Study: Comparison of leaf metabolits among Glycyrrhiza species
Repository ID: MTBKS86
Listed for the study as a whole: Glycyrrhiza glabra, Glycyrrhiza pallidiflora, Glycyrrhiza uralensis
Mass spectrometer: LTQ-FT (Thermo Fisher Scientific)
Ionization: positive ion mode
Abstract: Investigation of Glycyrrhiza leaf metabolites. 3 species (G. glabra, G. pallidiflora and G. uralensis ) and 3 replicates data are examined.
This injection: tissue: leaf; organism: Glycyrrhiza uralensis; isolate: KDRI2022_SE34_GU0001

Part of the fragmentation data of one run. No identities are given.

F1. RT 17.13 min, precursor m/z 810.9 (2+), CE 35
| m/z | RA |
| ----- | ----- |
| 308.2 | 3 |
| 456.2 | 2 |
| 666.1 | 15 |
| 679.9 | 34 |
| 680.5 | 25 |
| 722.4 | 9 |
| 723.0 | 8 |
| 727.7 | 4 |
| 728.5 | 2 |
| 736.6 | 100 |
| 737.5 | 7 |
| 788.1 | 21 |
| 792.8 | 3 |
| 793.5 | 6 |
| 801.7 | 4 |
| 994.5 | 5 |
| 1065.5 | 8 |
| 1066.5 | 4 |
| 1164.5 | 19 |
| 1165.6 | 8 |
| 1221.6 | 7 |
| 1222.6 | 4 |

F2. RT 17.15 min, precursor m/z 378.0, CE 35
| m/z | RA |
| ----- | ----- |
| 310.0 | 100 |

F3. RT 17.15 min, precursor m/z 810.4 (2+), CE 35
| m/z | RA |
| ----- | ----- |
| 308.1 | 3 |
| 665.9 | 9 |
| 666.5 | 7 |
| 680.0 | 57 |
| 680.9 | 5 |
| 722.4 | 9 |
| 723.1 | 8 |
| 727.6 | 5 |
| 728.5 | 2 |
| 736.6 | 100 |
| 737.4 | 10 |
| 788.1 | 19 |
| 789.0 | 2 |
| 792.9 | 6 |
| 793.7 | 7 |
| 801.4 | 2 |
| 994.5 | 4 |
| 1065.5 | 7 |
| 1066.5 | 4 |
| 1164.6 | 18 |
| 1165.6 | 11 |
| 1166.7 | 2 |
| 1221.6 | 7 |
| 1222.6 | 4 |

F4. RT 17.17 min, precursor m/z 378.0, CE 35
| m/z | RA |
| ----- | ----- |
| 310.0 | 100 |

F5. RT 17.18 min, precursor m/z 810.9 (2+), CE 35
| m/z | RA |
| ----- | ----- |
| 308.3 | 2 |
| 555.4 | 2 |
| 666.1 | 14 |
| 680.1 | 51 |
| 681.1 | 6 |
| 722.3 | 9 |
| 723.0 | 7 |
| 727.7 | 4 |
| 728.6 | 2 |
| 736.6 | 100 |
| 737.4 | 12 |
| 788.1 | 19 |
| 793.2 | 7 |
| 794.1 | 4 |
| 801.7 | 4 |
| 994.5 | 5 |
| 995.5 | 2 |
| 1065.5 | 9 |
| 1066.5 | 3 |
| 1164.5 | 18 |
| 1165.6 | 11 |
| 1221.6 | 8 |
| 1222.6 | 3 |

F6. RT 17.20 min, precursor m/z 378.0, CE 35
| m/z | RA |
| ----- | ----- |
| 310.0 | 100 |

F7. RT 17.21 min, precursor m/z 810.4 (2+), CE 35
| m/z | RA |
| ----- | ----- |
| 308.2 | 3 |
| 666.1 | 14 |
| 679.9 | 34 |
| 680.5 | 24 |
| 722.4 | 8 |
| 723.0 | 8 |
| 727.7 | 5 |
| 736.6 | 100 |
| 737.4 | 7 |
| 788.1 | 19 |
| 788.9 | 2 |
| 792.9 | 3 |
| 793.6 | 7 |
| 801.7 | 4 |
| 994.4 | 3 |
| 1065.5 | 8 |
| 1066.5 | 4 |
| 1164.5 | 18 |
| 1165.6 | 10 |
| 1221.6 | 8 |
| 1222.6 | 4 |

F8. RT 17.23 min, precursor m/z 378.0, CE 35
| m/z | RA |
| ----- | ----- |
| 310.0 | 100 |

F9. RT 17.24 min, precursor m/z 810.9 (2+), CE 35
| m/z | RA |
| ----- | ----- |
| 308.2 | 3 |
| 665.9 | 9 |
| 666.5 | 7 |
| 679.9 | 33 |
| 680.5 | 24 |
| 722.4 | 8 |
| 723.0 | 8 |
| 727.8 | 6 |
| 736.6 | 100 |
| 737.5 | 7 |
| 788.1 | 18 |
| 792.7 | 3 |
| 793.6 | 8 |
| 801.7 | 3 |
| 994.4 | 4 |
| 1065.5 | 8 |
| 1066.5 | 3 |
| 1164.6 | 16 |
| 1165.6 | 11 |
| 1221.5 | 7 |
| 1222.6 | 4 |

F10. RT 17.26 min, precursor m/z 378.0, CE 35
| m/z | RA |
| ----- | ----- |
| 310.0 | 100 |

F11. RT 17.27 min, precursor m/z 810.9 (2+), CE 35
| m/z | RA |
| ----- | ----- |
| 308.2 | 4 |
| 421.3 | 2 |
| 439.2 | 3 |
| 456.3 | 2 |
| 538.3 | 2 |
| 555.4 | 2 |
| 609.4 | 3 |
| 626.4 | 3 |
| 666.1 | 25 |
| 667.0 | 2 |
| 671.4 | 3 |
| 679.8 | 51 |
| 680.5 | 49 |
| 722.7 | 28 |
| 723.6 | 2 |
| 727.7 | 9 |
| 728.5 | 3 |
| 736.4 | 100 |
| 737.0 | 74 |
| 780.2 | 2 |
| 788.1 | 34 |
| 789.0 | 3 |
| 792.7 | 5 |
| 793.6 | 12 |
| 801.6 | 5 |
| 994.5 | 7 |
| 995.5 | 3 |
| 1065.5 | 14 |
| 1066.5 | 7 |
| 1164.5 | 30 |
| 1165.5 | 15 |
| 1166.5 | 3 |
| 1221.6 | 12 |
| 1222.6 | 7 |
| 1358.7 | 2 |

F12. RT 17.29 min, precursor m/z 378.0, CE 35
| m/z | RA |
| ----- | ----- |
| 310.0 | 100 |

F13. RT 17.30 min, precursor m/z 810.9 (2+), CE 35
| m/z | RA |
| ----- | ----- |
| 308.2 | 3 |
| 666.1 | 14 |
| 680.1 | 55 |
| 681.0 | 5 |
| 722.4 | 8 |
| 723.1 | 9 |
| 727.7 | 5 |
| 736.6 | 100 |
| 737.4 | 11 |
| 788.1 | 19 |
| 793.2 | 7 |
| 794.1 | 3 |
| 801.7 | 3 |
| 994.4 | 4 |
| 1065.5 | 8 |
| 1066.5 | 4 |
| 1164.5 | 16 |
| 1165.5 | 8 |
| 1166.6 | 2 |
| 1221.5 | 7 |
| 1222.6 | 6 |

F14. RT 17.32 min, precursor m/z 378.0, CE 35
| m/z | RA |
| ----- | ----- |
| 310.0 | 100 |

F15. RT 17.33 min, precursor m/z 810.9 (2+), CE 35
| m/z | RA |
| ----- | ----- |
| 308.2 | 2 |
| 439.0 | 3 |
| 666.0 | 13 |
| 680.2 | 53 |
| 722.7 | 13 |
| 728.1 | 4 |
| 736.6 | 100 |
| 737.5 | 8 |
| 787.9 | 10 |
| 788.6 | 10 |
| 792.8 | 3 |
| 793.4 | 4 |
| 794.0 | 2 |
| 801.7 | 3 |
| 994.5 | 5 |
| 1065.5 | 8 |
| 1066.6 | 4 |
| 1164.5 | 18 |
| 1165.5 | 9 |
| 1221.5 | 8 |
| 1222.5 | 4 |

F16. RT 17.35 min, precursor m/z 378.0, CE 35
| m/z | RA |
| ----- | ----- |
| 310.0 | 100 |

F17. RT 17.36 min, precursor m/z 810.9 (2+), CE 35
| m/z | RA |
| ----- | ----- |
| 308.1 | 3 |
| 665.9 | 9 |
| 666.5 | 7 |
| 680.1 | 56 |
| 681.0 | 5 |
| 722.4 | 7 |
| 723.1 | 7 |
| 727.7 | 7 |
| 736.6 | 100 |
| 737.4 | 10 |
| 788.2 | 18 |
| 789.0 | 3 |
| 792.9 | 4 |
| 793.6 | 6 |
| 802.0 | 3 |
| 994.5 | 4 |
| 995.5 | 2 |
| 1065.5 | 7 |
| 1066.5 | 4 |
| 1164.5 | 16 |
| 1165.6 | 10 |
| 1221.6 | 7 |
| 1222.6 | 4 |

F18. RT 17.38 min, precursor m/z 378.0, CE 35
| m/z | RA |
| ----- | ----- |
| 310.0 | 100 |

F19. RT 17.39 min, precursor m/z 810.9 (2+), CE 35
| m/z | RA |
| ----- | ----- |
| 308.2 | 3 |
| 665.9 | 10 |
| 666.5 | 6 |
| 679.8 | 28 |
| 680.5 | 25 |
| 722.5 | 11 |
| 723.1 | 7 |
| 728.2 | 3 |
| 736.6 | 100 |
| 737.5 | 8 |
| 788.1 | 19 |
| 789.0 | 2 |
| 793.1 | 7 |
| 793.9 | 4 |
| 801.6 | 3 |
| 994.4 | 5 |
| 995.6 | 3 |
| 1065.5 | 8 |
| 1066.5 | 4 |
| 1164.5 | 17 |
| 1165.6 | 10 |
| 1166.6 | 2 |
| 1221.6 | 8 |
| 1222.6 | 4 |

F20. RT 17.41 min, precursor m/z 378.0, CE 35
| m/z | RA |
| ----- | ----- |
| 310.0 | 100 |

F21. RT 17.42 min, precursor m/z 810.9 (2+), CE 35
| m/z | RA |
| ----- | ----- |
| 308.2 | 3 |
| 666.1 | 13 |
| 679.9 | 34 |
| 680.5 | 23 |
| 722.6 | 13 |
| 728.1 | 4 |
| 736.6 | 100 |
| 737.5 | 8 |
| 788.1 | 17 |
| 789.0 | 2 |
| 793.3 | 9 |
| 794.0 | 3 |
| 801.7 | 3 |
| 994.4 | 4 |
| 1065.5 | 9 |
| 1066.5 | 3 |
| 1164.5 | 18 |
| 1165.6 | 8 |
| 1221.5 | 7 |
| 1222.6 | 4 |

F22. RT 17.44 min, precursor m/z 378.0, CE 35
| m/z | RA |
| ----- | ----- |
| 310.0 | 100 |

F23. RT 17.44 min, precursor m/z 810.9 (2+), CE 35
| m/z | RA |
| ----- | ----- |
| 308.2 | 3 |
| 665.9 | 7 |
| 666.5 | 5 |
| 679.8 | 27 |
| 680.5 | 24 |
| 722.6 | 14 |
| 727.8 | 5 |
| 736.6 | 100 |
| 788.1 | 15 |
| 792.8 | 3 |
| 793.6 | 6 |
| 994.4 | 4 |
| 1065.5 | 7 |
| 1066.5 | 4 |
| 1164.5 | 15 |
| 1165.5 | 9 |
| 1221.6 | 7 |
| 1222.6 | 3 |

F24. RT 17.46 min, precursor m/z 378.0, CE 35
| m/z | RA |
| ----- | ----- |
| 309.9 | 100 |

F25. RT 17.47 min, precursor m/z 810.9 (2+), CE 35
| m/z | RA |
| ----- | ----- |
| 308.2 | 3 |
| 666.1 | 13 |
| 679.8 | 31 |
| 680.5 | 22 |
| 722.6 | 13 |
| 727.7 | 4 |
| 736.6 | 100 |
| 737.5 | 8 |
| 788.2 | 16 |
| 792.8 | 3 |
| 793.6 | 6 |
| 801.7 | 3 |
| 994.5 | 5 |
| 1065.5 | 8 |
| 1066.5 | 4 |
| 1164.5 | 17 |
| 1165.5 | 11 |
| 1221.5 | 6 |
| 1222.6 | 4 |

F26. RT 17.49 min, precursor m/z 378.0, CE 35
| m/z | RA |
| ----- | ----- |
| 309.9 | 100 |

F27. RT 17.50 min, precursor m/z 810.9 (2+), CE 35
| m/z | RA |
| ----- | ----- |
| 308.2 | 3 |
| 666.0 | 12 |
| 680.1 | 52 |
| 680.9 | 5 |
| 722.4 | 7 |
| 723.1 | 8 |
| 727.7 | 4 |
| 736.6 | 100 |
| 737.5 | 7 |
| 788.1 | 18 |
| 789.0 | 2 |
| 793.2 | 7 |
| 794.2 | 4 |
| 801.8 | 4 |
| 994.4 | 4 |
| 1065.5 | 7 |
| 1066.5 | 4 |
| 1164.6 | 18 |
| 1165.6 | 9 |
| 1221.6 | 7 |
| 1222.6 | 4 |

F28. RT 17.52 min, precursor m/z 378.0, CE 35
| m/z | RA |
| ----- | ----- |
| 310.0 | 100 |

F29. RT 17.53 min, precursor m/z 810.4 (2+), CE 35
| m/z | RA |
| ----- | ----- |
| 308.2 | 3 |
| 538.3 | 2 |
| 666.1 | 14 |
| 680.1 | 54 |
| 681.0 | 5 |
| 722.6 | 13 |
| 727.6 | 4 |
| 728.6 | 2 |
| 736.6 | 100 |
| 737.4 | 8 |
| 787.9 | 12 |
| 788.5 | 9 |
| 793.1 | 9 |
| 794.1 | 4 |
| 801.7 | 4 |
| 994.4 | 4 |
| 1065.5 | 8 |
| 1066.6 | 3 |
| 1164.6 | 16 |
| 1165.6 | 10 |
| 1221.6 | 8 |
| 1222.6 | 5 |

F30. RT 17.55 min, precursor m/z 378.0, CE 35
| m/z | RA |
| ----- | ----- |
| 310.0 | 100 |
